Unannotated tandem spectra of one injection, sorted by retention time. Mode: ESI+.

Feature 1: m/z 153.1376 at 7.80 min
79.996 1
88.004 1
89.001 10
98.007 6
100.014 1
101.011 3
111.968 1
112.017 6
117.959 3
118.967 1
135.969 2
140.975 1
153.138 100

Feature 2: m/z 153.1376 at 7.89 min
79.996 1
88.004 1
89.001 10
98.007 6
100.014 1
101.011 3
110.016 1
111.968 1
112.017 6
117.959 3
118.967 1
129.978 1
135.969 2
140.974 1
153.138 100

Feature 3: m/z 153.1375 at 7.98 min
79.996 1
88.004 1
89.001 10
98.007 6
100.014 1
101.010 3
111.080 1
111.968 1
112.017 6
117.959 3
135.969 2
140.975 1
153.138 100

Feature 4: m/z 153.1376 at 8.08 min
79.996 1
88.004 1
89.001 10
98.007 5
100.014 1
101.011 3
110.015 1
111.968 1
112.017 6
117.959 3
118.966 1
129.978 1
135.969 2
140.975 1
153.138 100

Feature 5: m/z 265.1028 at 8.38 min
85.963 4
100.075 9
149.059 13
195.107 4
203.091 5
218.911 8
223.977 12
265.103 100

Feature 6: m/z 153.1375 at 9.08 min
79.996 1
88.004 1
89.001 11
98.007 7
100.014 1
101.010 3
110.016 1
111.967 1
112.017 8
117.959 3
118.967 1
135.969 2
140.974 1
153.138 100

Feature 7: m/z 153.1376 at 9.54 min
79.996 1
88.004 1
89.001 11
98.007 6
100.013 1
101.010 3
112.017 8
117.959 3
118.966 1
135.969 2
140.974 1
153.137 100

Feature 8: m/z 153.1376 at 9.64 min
79.996 1
88.004 1
89.001 11
98.007 6
100.014 1
101.010 3
110.016 1
112.017 8
117.959 3
135.969 2
140.974 1
153.137 100

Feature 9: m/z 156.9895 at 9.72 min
92.948 14
110.958 3
115.963 100
116.971 2
126.955 2
133.974 42
139.068 13
141.047 3
156.990 12

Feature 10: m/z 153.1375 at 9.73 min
79.996 1
88.004 1
89.001 10
98.007 6
100.014 2
101.011 3
110.016 1
112.017 9
117.959 3
118.967 1
135.969 2
140.975 1
153.137 100

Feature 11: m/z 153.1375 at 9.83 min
79.996 1
88.004 1
89.001 11
97.009 1
98.007 5
100.014 1
101.010 3
110.015 1
112.017 8
117.959 3
118.967 1
135.969 2
140.974 1
153.138 100

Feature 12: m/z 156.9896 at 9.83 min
92.948 15
97.064 3
115.963 100
116.971 2
133.974 44
139.067 14
141.047 6
156.990 16

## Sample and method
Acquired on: Q Exactive
Run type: blank
Data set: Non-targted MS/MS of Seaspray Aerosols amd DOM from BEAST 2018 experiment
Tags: DOM, Seaspray, Aerosol
Repository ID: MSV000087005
